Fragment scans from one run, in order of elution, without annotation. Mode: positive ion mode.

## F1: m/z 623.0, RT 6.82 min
289.9 6.3
290.9 3.9
331.9 9.4
352.0 9.1
353.9 4.5
374.0 3.9
394.0 19.3
396.0 4.2
414.0 11.6
416.0 12.9
456.0 16.5
458.0 7.0
476.0 21.1
478.0 33.2
479.0 4.2
540.0 91.9
541.0 9.1
558.0 29.8
623.0 100.0

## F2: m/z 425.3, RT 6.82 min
81.0 3.7
90.9 4.1
367.2 5.4
368.2 6.4
425.3 100.0

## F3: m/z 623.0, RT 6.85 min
126.0 3.8
289.9 4.7
331.9 8.5
333.9 4.0
352.0 7.3
394.0 17.9
414.0 11.9
416.0 11.5
456.0 17.4
458.0 5.8
476.0 19.7
478.0 30.9
540.0 86.0
541.0 8.9
558.0 26.6
623.0 100.0

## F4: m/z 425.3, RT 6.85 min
184.9 8.0
326.2 4.7
367.2 7.5
425.3 100.0

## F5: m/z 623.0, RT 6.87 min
289.9 6.0
290.9 5.1
331.9 11.3
333.9 4.0
351.9 6.0
353.9 4.1
374.0 4.0
394.0 20.2
414.0 11.4
416.0 11.9
456.0 16.0
458.0 6.4
476.0 16.9
478.0 33.5
540.0 83.0
541.0 7.9
558.0 28.0
623.0 100.0

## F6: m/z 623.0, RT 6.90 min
289.9 5.2
290.9 3.7
291.9 4.1
331.9 9.7
352.0 8.5
353.9 4.6
374.0 4.0
394.0 18.0
396.0 5.0
414.0 13.0
416.0 12.0
456.0 18.7
458.0 5.2
476.0 18.6
478.0 34.7
540.0 89.5
541.0 10.5
558.0 30.7
623.0 100.0

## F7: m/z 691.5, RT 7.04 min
158.9 6.0
226.9 16.3
250.9 5.5
421.1 5.3
688.5 5.7
691.5 100.0

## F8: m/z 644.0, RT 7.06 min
280.2 25.3
304.9 30.9
330.9 22.0
372.9 19.3
500.5 18.5
502.5 26.2
644.0 100.0

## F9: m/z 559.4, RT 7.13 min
128.9 4.1
184.9 2.6
301.2 3.2
486.1 2.1
556.3 1.8
559.1 100.0
559.4 48.4

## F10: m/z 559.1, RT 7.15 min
90.9 0.6
184.9 0.7
223.0 1.0
227.0 0.6
242.8 0.7
285.0 0.7
294.9 0.5
301.0 0.6
347.9 0.5
513.1 0.6
559.1 100.0
559.4 7.4

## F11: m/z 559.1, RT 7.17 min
223.0 0.6
224.0 0.5
357.1 0.8
559.1 100.0

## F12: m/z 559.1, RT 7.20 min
90.9 1.7
128.9 1.6
158.9 3.0
200.9 2.0
226.9 3.5
231.8 1.5
294.9 1.7
355.1 1.5
497.2 2.2
559.1 100.0
559.4 3.8
559.5 3.4

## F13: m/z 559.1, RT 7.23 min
194.9 1.9
242.8 2.3
244.9 2.0
473.2 1.9
559.1 100.0
559.2 3.7
559.4 2.3

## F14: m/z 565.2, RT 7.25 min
90.9 1.3
158.9 2.0
226.9 2.5
264.3 1.6
420.2 3.0
421.2 2.3
424.2 1.7
433.2 1.6
434.2 1.3
452.2 7.0
453.2 2.6
462.2 2.8
475.2 3.1
476.3 1.9
477.3 5.2
478.2 2.3
479.2 2.0
488.2 1.5
492.2 4.9
493.3 6.1
494.3 1.7
503.2 35.4
504.2 11.7
505.2 3.2
506.2 1.4
519.2 1.2
521.3 24.1
522.3 9.0
523.2 2.1
537.2 10.7
538.3 3.4
548.2 1.2
550.2 1.5
562.1 3.0
563.4 1.4
565.2 100.0

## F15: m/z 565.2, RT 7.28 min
164.9 4.8
210.2 4.7
226.9 4.5
327.3 4.5
433.2 5.0
478.3 4.5
488.2 7.0
493.2 7.9
503.2 43.7
504.2 17.9
505.2 5.5
521.3 20.8
522.3 11.3
537.2 11.9
563.1 7.3
563.2 14.2
565.2 100.0
565.6 4.4

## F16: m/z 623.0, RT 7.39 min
289.9 4.4
331.9 9.6
333.9 3.6
352.0 6.7
353.9 4.0
394.0 17.5
396.0 4.4
414.0 10.7
416.0 9.5
456.0 14.6
458.0 4.9
476.0 19.5
478.0 31.1
479.0 4.5
540.0 84.0
541.0 9.4
558.0 26.4
623.0 100.0

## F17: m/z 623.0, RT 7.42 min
287.9 4.7
289.9 6.7
291.9 3.7
311.9 3.9
331.9 10.4
351.9 7.6
353.9 3.9
394.0 18.0
396.0 4.0
414.0 14.3
416.0 12.4
456.0 16.1
458.0 6.0
476.0 18.2
478.0 32.1
540.0 83.0
541.0 9.1
558.0 25.5
623.0 100.0

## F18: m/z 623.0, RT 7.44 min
287.9 3.7
289.9 5.5
291.9 3.7
329.9 3.6
331.9 9.9
352.0 6.2
394.0 19.5
414.0 11.5
416.0 10.2
456.0 16.1
458.0 5.2
476.0 15.0
478.0 29.3
479.0 4.2
540.0 82.3
541.0 10.3
558.0 28.0
559.0 3.7
623.0 100.0

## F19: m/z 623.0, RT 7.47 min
289.9 5.2
331.9 9.9
352.0 6.7
352.9 3.4
374.0 4.5
394.0 17.7
396.0 5.1
414.0 9.4
416.0 11.3
456.0 16.0
458.0 5.2
476.0 17.2
478.0 31.2
540.0 79.5
541.0 10.0
558.0 27.5
623.0 100.0

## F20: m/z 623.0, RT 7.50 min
269.9 4.1
289.9 4.4
291.9 4.3
329.9 3.7
331.9 9.1
352.0 6.3
353.9 4.1
394.0 13.3
396.0 3.8
414.0 11.0
416.0 10.7
456.0 16.0
458.0 4.5
476.0 16.3
478.0 27.4
540.0 82.0
541.0 6.8
558.0 25.4
623.0 100.0

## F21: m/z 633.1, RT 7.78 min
184.9 7.2
299.0 2.0
329.2 1.9
333.2 1.0
346.8 2.4
347.8 1.0
356.1 1.4
357.1 1.7
362.8 1.1
404.7 1.0
633.2 100.0

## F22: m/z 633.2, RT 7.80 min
184.9 1.0
200.9 0.6
223.1 0.8
225.0 0.6
226.9 0.8
285.0 0.5
287.0 0.8
299.1 0.7
355.1 0.8
356.1 0.6
357.1 1.1
359.1 0.5
373.1 0.7
633.2 100.0

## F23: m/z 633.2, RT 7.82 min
158.9 0.8
184.9 4.0
223.0 0.7
225.0 1.1
226.9 0.7
226.9 0.8
269.0 0.9
284.8 1.5
294.9 0.7
300.0 0.8
301.0 1.1
355.1 0.8
357.1 0.8
404.7 1.0
430.8 1.0
598.4 0.8
599.4 1.1
633.1 100.0

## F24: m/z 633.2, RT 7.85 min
158.9 5.5
184.9 14.3
205.0 2.8
226.9 2.9
294.9 8.8
346.8 4.5
357.1 3.4
362.8 2.9
400.7 3.1
633.2 100.0

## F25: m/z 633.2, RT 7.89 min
184.9 18.5
186.9 4.2
200.9 4.0
226.9 6.6
284.8 6.3
346.8 9.8
631.4 4.8
633.1 100.0

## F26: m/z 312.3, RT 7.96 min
88.0 4.1
102.1 2.9
116.1 3.0
124.1 3.5
130.1 4.6
171.1 3.2
172.1 3.3
184.9 11.7
268.3 7.6
312.3 100.0

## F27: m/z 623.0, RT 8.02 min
289.9 5.9
290.9 4.8
331.9 7.4
352.0 7.0
353.9 4.9
394.0 16.0
396.0 4.3
414.0 11.0
416.0 10.6
456.0 14.9
458.0 6.2
476.0 15.1
478.0 31.5
479.0 4.7
540.0 84.3
541.0 10.0
558.0 30.1
623.0 100.0

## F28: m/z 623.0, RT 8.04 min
289.9 5.6
331.9 7.1
352.0 5.4
374.0 5.3
394.0 14.8
414.0 10.5
416.0 12.3
456.0 14.6
458.0 5.5
476.0 15.8
478.0 26.9
479.0 3.9
540.0 77.5
541.0 6.7
558.0 26.5
623.0 100.0

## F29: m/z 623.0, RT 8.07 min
289.9 4.2
290.9 3.5
331.9 10.0
352.0 5.9
353.9 3.7
374.0 3.7
394.0 12.9
414.0 13.2
416.0 11.6
456.0 14.5
458.0 4.0
476.0 16.4
478.0 29.5
540.0 81.4
541.0 10.4
558.0 23.6
623.0 100.0

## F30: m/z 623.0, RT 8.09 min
289.9 5.6
331.9 9.9
352.0 5.7
394.0 16.0
414.0 12.4
416.0 10.6
456.0 16.7
458.0 5.1
476.0 19.2
478.0 30.5
540.0 87.6
541.0 11.7
558.0 26.7
623.0 100.0

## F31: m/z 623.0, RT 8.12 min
289.9 5.6
291.9 3.8
329.9 3.7
331.9 12.7
333.9 3.8
351.9 6.3
374.0 4.2
394.0 20.4
396.0 4.0
412.0 3.7
414.0 12.5
416.0 13.0
456.0 16.2
458.0 4.6
476.0 16.0
478.0 31.8
479.0 4.2
540.0 83.2
541.0 10.1
558.0 27.4
623.0 100.0

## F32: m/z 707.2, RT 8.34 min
158.9 1.0
162.9 1.1
184.9 2.6
200.9 2.2
223.0 1.1
225.1 0.7
242.8 0.8
244.8 0.8
245.1 1.0
281.0 0.7
284.8 0.9
287.0 1.1
299.0 1.0
300.1 0.8
302.8 0.8
312.8 0.6
336.9 0.6
346.8 0.7
355.1 1.1
356.1 1.5
357.1 1.8
369.8 0.8
443.3 0.9
488.7 0.8
506.7 1.1
707.2 100.0

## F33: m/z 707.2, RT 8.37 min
167.0 0.7
184.9 1.2
200.9 0.7
223.0 0.6
224.0 0.6
225.0 0.6
226.9 0.9
227.0 0.6
284.8 1.4
286.0 0.7
287.0 0.7
299.1 0.9
301.0 1.0
303.0 0.6
343.0 0.6
346.8 0.8
355.1 1.1
356.1 0.7
357.1 2.4
360.0 0.9
361.0 0.6
372.1 0.6
373.1 0.7
437.2 0.5
707.0 0.5
707.2 100.0

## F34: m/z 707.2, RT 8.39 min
80.9 5.1
158.9 4.5
184.9 11.9
200.9 5.9
284.8 12.0
336.9 3.9
344.8 5.4
346.8 3.8
347.8 3.8
353.8 5.0
369.8 6.1
446.7 4.3
446.8 3.6
707.2 100.0

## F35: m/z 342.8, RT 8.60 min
102.1 12.5
116.1 3.9
162.9 5.7
184.9 5.5
340.3 100.0

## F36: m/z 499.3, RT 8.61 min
90.9 2.7
158.9 8.0
162.9 12.1
184.9 23.5
190.9 3.3
226.9 3.3
226.9 2.2
242.8 2.7
252.9 2.9
269.9 2.1
284.8 10.0
357.2 2.8
499.3 100.0

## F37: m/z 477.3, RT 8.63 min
80.9 2.4
147.1 5.8
148.0 3.0
158.9 2.4
177.0 4.1
184.9 13.5
185.9 2.3
204.0 2.4
251.0 2.3
253.0 100.0
254.0 15.6
262.9 2.9
271.0 7.4
272.0 4.8
284.8 3.9
293.1 2.9
307.1 2.5
309.1 56.5
310.1 9.2
327.1 5.8
365.2 44.8
366.2 7.6
383.2 2.5
384.2 2.4
461.3 5.5

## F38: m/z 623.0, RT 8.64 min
269.9 3.7
287.9 3.7
289.9 6.1
290.9 3.8
291.9 3.6
329.9 3.8
331.9 8.1
352.0 7.1
394.0 20.8
396.0 4.2
414.0 12.4
416.0 13.5
456.0 18.4
458.0 6.0
476.0 17.6
478.0 34.5
479.0 5.0
540.0 81.9
541.0 9.4
558.0 27.7
623.0 100.0

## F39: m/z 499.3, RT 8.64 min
158.9 7.6
162.9 12.6
181.1 4.0
184.9 32.6
185.9 3.8
252.9 10.2
284.8 14.0
346.8 11.4
347.8 5.2
499.3 100.0
499.4 4.8

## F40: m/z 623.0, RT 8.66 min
126.0 3.4
249.0 3.5
269.9 3.4
287.9 3.5
289.9 7.4
290.9 3.5
291.9 4.3
329.9 3.4
331.9 10.3
352.0 6.6
352.9 3.7
353.9 3.7
374.0 3.5
394.0 19.9
414.0 14.9
416.0 13.1
456.0 15.1
458.0 6.4
476.0 20.1
478.0 29.7
479.0 4.9
540.0 77.9
541.0 10.4
558.0 26.4
559.0 4.1
623.0 100.0

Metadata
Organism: Cyanobacteria
Instrument: maXis
Sample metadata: method: C18 reversed phase, ESI, maXis Q-TOF
Title: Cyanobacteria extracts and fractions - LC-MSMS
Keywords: Cyanobacteria
